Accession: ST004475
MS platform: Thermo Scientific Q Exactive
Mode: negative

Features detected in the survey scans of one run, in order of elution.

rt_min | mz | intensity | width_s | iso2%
10.28 | 96.960 | 2.6e5 | 2 | -
10.29 | 148.906 | 8.6e4 | 3 | -
10.34 | 148.906 | 8.7e4 | 4 | -
10.34 | 132.086 | 6.4e4 | 36 | -
10.39 | 141.071 | 2.1e5 | 11 | -
10.39 | 78.981 | 7.5e4 | 3 | -
10.39 | 119.077 | 3.9e4 | 22 | -
10.40 | 96.939 | 2.7e5 | 4 | -
10.40 | 148.906 | 8.6e4 | 5 | -
10.40 | 136.863 | 8.3e4 | 169 | -
10.41 | 173.104 | 7.1e4 | 31 | -
10.42 | 134.865 | 1.8e5 | 172 | -
10.42 | 105.955 | 9.9e4 | 25 | -
10.42 | 78.982 | 5.7e4 | 2 | -
10.43 | 96.939 | 2.8e5 | 5 | -
10.44 | 140.963 | 2.1e5 | 10 | -
10.44 | 652.171 | 5.1e4 | 7 | -
10.44 | 118.993 | 3.8e4 | 39 | -
10.45 | 115.004 | 7.2e4 | 5 | -
10.47 | 97.000 | 2.3e5 | 5 | -
10.47 | 141.070 | 1.9e5 | 4 | -
10.47 | 78.981 | 6.1e4 | 13 | -
10.48 | 132.868 | 3.0e5 | 173 | -
10.48 | 134.866 | 1.3e5 | 63 | -
10.49 | 671.056 | 3.6e4 | 13 | -
10.50 | 96.939 | 2.4e5 | 2 | -
10.50 | 105.955 | 1.0e5 | 3 | -
10.50 | 78.937 | 5.6e4 | 8 | -
10.50 | 83.001 | 4.2e4 | 8 | -
10.50 | 334.528 | 3.9e4 | 12 | -
10.50 | 118.994 | 3.4e4 | 8 | -
10.51 | 123.858 | 3.8e4 | 30 | -
10.51 | 335.025 | 3.7e4 | 12 | -
10.52 | 105.017 | 1.6e5 | 171 | -
10.52 | 104.021 | 8.0e4 | 171 | -
10.52 | 305.571 | 6.2e4 | 12 | -
10.52 | 535.084 | 4.6e4 | 10 | -
10.53 | 333.029 | 3.9e5 | 9 | -
10.53 | 305.069 | 3.6e5 | 10 | -
10.53 | 141.070 | 2.0e5 | 9 | -
10.53 | 334.026 | 1.6e5 | 11 | -
10.53 | 123.946 | 3.8e4 | 19 | -
10.54 | 633.127 | 4.0e4 | 12 | -
10.54 | 123.947 | 3.7e4 | 5 | -
10.55 | 152.919 | 3.9e4 | 10 | -
10.56 | 148.906 | 9.9e4 | 11 | -
10.56 | 79.957 | 5.8e4 | 20 | -
10.59 | 97.000 | 2.2e5 | 8 | -
10.59 | 141.071 | 2.1e5 | 20 | -
10.61 | 105.955 | 8.4e4 | 6 | -
10.62 | 115.004 | 6.6e4 | 16 | -
10.65 | 140.963 | 2.1e5 | 7 | -
10.66 | 96.939 | 2.0e5 | 10 | -
10.67 | 481.977 | 7.2e4 | 17 | -
10.68 | 140.964 | 2.1e5 | 4 | -
10.69 | 83.001 | 4.5e4 | 41 | -
10.70 | 96.960 | 1.9e5 | 2 | -
10.70 | 402.011 | 3.6e4 | 17 | -
10.71 | 97.000 | 1.8e5 | 6 | -
10.71 | 148.906 | 8.6e4 | 7 | -
10.71 | 83.049 | 4.5e4 | 12 | -
10.72 | 96.960 | 2.1e5 | 15 | -
10.74 | 194.906 | 5.5e4 | 35 | -
10.77 | 423.030 | 8.5e4 | 19 | -
10.78 | 78.982 | 4.0e4 | 6 | -
10.78 | 83.049 | 4.0e4 | 7 | -
10.79 | 121.032 | 5.4e4 | 11 | -
10.84 | 148.906 | 9.1e4 | 6 | -
10.86 | 238.910 | 3.9e4 | 183 | -
10.88 | 115.004 | 5.9e4 | 3 | -
10.89 | 96.939 | 1.4e5 | 10 | -
10.90 | 83.049 | 4.3e4 | 7 | -
10.90 | 78.981 | 3.9e4 | 3 | -
10.91 | 140.962 | 6.0e4 | 5 | -
10.95 | 105.955 | 8.2e4 | 20 | -
10.95 | 442.017 | 5.9e4 | 16 | -
10.95 | 78.981 | 3.5e4 | 4 | -
10.97 | 96.939 | 1.2e5 | 3 | -
10.99 | 148.906 | 8.6e4 | 8 | -
11.01 | 140.964 | 2.1e5 | 11 | -
11.01 | 96.960 | 1.7e5 | 4 | -
11.01 | 96.939 | 1.3e5 | 6 | -
11.01 | 83.001 | 4.4e4 | 12 | -
11.01 | 78.937 | 3.6e4 | 13 | -
11.01 | 118.994 | 3.4e4 | 12 | -
11.04 | 179.038 | 2.7e5 | 134 | -
11.04 | 141.071 | 2.1e5 | 8 | -
11.04 | 521.983 | 6.5e4 | 26 | -
11.04 | 83.049 | 4.4e4 | 15 | -
11.04 | 119.077 | 4.1e4 | 13 | -
11.05 | 96.960 | 1.7e5 | 6 | -
11.05 | 105.955 | 6.7e4 | 3 | -
11.06 | 535.586 | 5.0e4 | 13 | -
11.08 | 140.963 | 2.0e5 | 2 | -
11.09 | 535.084 | 1.2e5 | 11 | -
11.09 | 148.906 | 8.7e4 | 3 | -
11.11 | 105.955 | 6.6e4 | 6 | -
11.11 | 115.004 | 5.3e4 | 4 | -
11.18 | 140.963 | 2.0e5 | 9 | -
11.19 | 122.033 | 1.7e5 | 13 | -
